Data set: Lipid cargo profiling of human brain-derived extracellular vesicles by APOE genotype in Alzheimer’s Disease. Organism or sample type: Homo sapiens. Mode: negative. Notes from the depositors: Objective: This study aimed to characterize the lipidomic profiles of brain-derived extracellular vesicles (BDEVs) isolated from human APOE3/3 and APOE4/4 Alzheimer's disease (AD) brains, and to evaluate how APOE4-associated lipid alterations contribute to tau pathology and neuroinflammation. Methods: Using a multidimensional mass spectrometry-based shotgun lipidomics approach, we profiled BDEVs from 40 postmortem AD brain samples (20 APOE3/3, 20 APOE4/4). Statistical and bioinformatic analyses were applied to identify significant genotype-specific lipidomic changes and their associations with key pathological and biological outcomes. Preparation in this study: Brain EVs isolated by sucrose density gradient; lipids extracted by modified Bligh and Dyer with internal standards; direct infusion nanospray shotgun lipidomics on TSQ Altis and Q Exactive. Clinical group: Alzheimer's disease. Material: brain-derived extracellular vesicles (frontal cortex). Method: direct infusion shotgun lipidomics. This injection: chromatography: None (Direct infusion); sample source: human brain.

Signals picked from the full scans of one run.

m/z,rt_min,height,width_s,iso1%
934.541,3.51,1.1e5,4,-
804.519,3.51,1.1e5,4,-
828.578,3.51,1.4e5,119,-
823.533,3.51,1.3e5,68,-
652.953,3.51,1.3e5,8,-
872.843,3.51,1.0e5,5,-
909.932,3.52,1.4e5,8,-
926.429,3.52,1.3e5,8,-
891.928,3.52,1.2e5,6,-
796.517,3.52,1.1e5,12,-
577.456,3.53,1.3e5,23,-
684.960,3.54,1.3e5,9,-
882.515,3.54,1.2e5,13,-
784.515,3.54,1.1e5,18,-
838.941,3.54,1.1e5,12,-
780.534,3.54,1.1e5,7,-
710.975,3.54,1.0e5,5,-
745.559,3.54,9.3e4,5,-
726.441,3.55,1.4e5,25,-
919.676,3.56,1.0e5,8,-
974.790,3.57,1.2e5,11,-
860.596,3.57,1.1e5,8,-
691.947,3.58,1.7e5,24,-
804.541,3.58,1.4e5,23,-
710.448,3.58,1.4e5,8,-
986.918,3.58,1.3e5,26,-
904.931,3.58,1.3e5,19,-
631.509,3.58,1.3e5,8,-
622.959,3.58,1.1e5,3,-
894.946,3.58,1.0e5,3,-
943.805,3.58,1.0e5,13,-
702.950,3.58,9.4e4,7,-
620.947,3.58,1.9e5,39,-
764.562,3.58,1.5e5,10,-
676.444,3.58,1.4e5,8,-
602.972,3.58,1.4e5,9,-
858.626,3.58,1.3e5,8,-
658.951,3.58,1.3e5,6,-
840.534,3.58,1.2e5,7,-
798.565,3.58,1.2e5,5,-
556.305,3.58,1.1e5,5,-
659.540,3.58,1.0e5,7,-
729.564,3.58,9.6e4,3,-
780.571,3.59,1.1e5,4,-
728.526,3.59,1.1e5,15,-
779.580,3.60,1.1e5,9,-
797.567,3.61,1.3e5,12,-
902.937,3.61,1.1e5,7,-
808.512,3.62,1.1e5,15,-
852.940,3.62,1.0e5,3,-
562.315,3.63,1.1e5,3,-
782.534,3.63,1.0e5,5,-
658.573,3.63,9.3e4,10,-
780.952,3.64,1.3e5,13,-
745.560,3.64,1.0e5,4,-
684.946,3.64,1.2e5,9,-
583.954,3.64,1.1e5,8,-
872.843,3.65,1.1e5,5,-
800.509,3.66,1.4e5,127,-
650.974,3.67,1.5e5,18,-
738.948,3.67,1.3e5,16,-
550.959,3.67,1.1e5,4,-
622.959,3.67,1.1e5,4,-
818.956,3.68,1.0e5,8,-
850.525,3.69,1.0e5,7,-
990.927,3.70,1.4e5,26,-
767.940,3.70,1.1e5,21,-
698.472,3.70,1.0e5,6,-
556.305,3.70,9.3e4,4,-
876.432,3.71,1.6e5,21,-
686.605,3.71,1.5e5,7,-
750.937,3.71,1.5e5,2,-
788.945,3.71,1.3e5,25,-
888.938,3.71,1.3e5,20,-
894.946,3.71,1.1e5,14,-
922.659,3.71,1.0e5,5,-
591.951,3.71,1.2e5,14,-
600.977,3.71,1.2e5,30,-
562.316,3.73,1.3e5,14,-
893.433,3.73,1.2e5,5,-
702.949,3.73,1.1e5,6,-
834.952,3.73,1.1e5,7,-
889.583,3.73,1.0e5,5,-
684.960,3.74,1.4e5,9,-
601.953,3.74,1.3e5,21,-
746.511,3.74,1.2e5,4,-
832.645,3.74,1.1e5,4,-
845.539,3.74,1.1e5,3,-
634.337,3.74,9.9e4,18,-
558.333,3.74,9.5e4,10,-
976.426,3.75,1.3e5,12,-
952.933,3.75,1.1e5,5,-
784.954,3.75,1.0e5,5,-
676.444,3.75,9.6e4,8,-
594.380,3.77,1.4e5,22,-
956.925,3.77,1.4e5,10,-
700.970,3.77,9.6e4,4,-
840.937,3.78,1.4e5,9,-
670.960,3.78,1.3e5,38,-
779.581,3.78,1.4e5,4,-
891.928,3.78,1.3e5,5,-
904.931,3.78,1.1e5,5,-
600.946,3.78,1.1e5,6,-
788.945,3.79,1.2e5,7,-
556.967,3.80,1.4e5,15,-
627.533,3.81,1.2e5,10,-
778.518,3.82,1.1e5,7,-
784.515,3.82,9.3e4,6,-
622.959,3.82,9.1e4,7,-
850.525,3.83,1.1e5,11,-
780.570,3.83,1.1e5,6,-
796.562,3.84,2.0e5,7,69
802.943,3.84,1.2e5,16,-
852.940,3.84,1.0e5,4,-
850.648,3.85,1.5e5,5,-
872.843,3.85,1.1e5,6,-
875.679,3.85,1.4e5,11,-
843.436,3.85,1.2e5,15,-
898.510,3.85,1.2e5,4,-
708.938,3.85,1.0e5,4,-
619.918,3.87,1.3e5,6,-
728.526,3.87,1.2e5,3,-
959.927,3.87,1.1e5,5,-
749.533,3.89,1.7e5,14,-
926.429,3.89,1.4e5,14,-
876.432,3.89,1.3e5,9,-
817.538,3.89,1.1e5,5,-
583.954,3.90,1.2e5,6,-
658.573,3.90,1.2e5,3,-
671.596,3.90,1.2e5,5,-
691.947,3.90,1.1e5,5,-
911.566,3.93,1.6e5,26,-
986.920,3.93,9.8e4,3,-
894.946,3.94,1.2e5,4,-
918.836,3.94,1.0e5,20,-
870.929,3.97,1.5e5,39,-
614.529,3.97,1.2e5,9,-
601.461,3.97,1.2e5,5,-
852.940,3.97,9.9e4,4,-
902.936,3.97,9.2e4,5,-
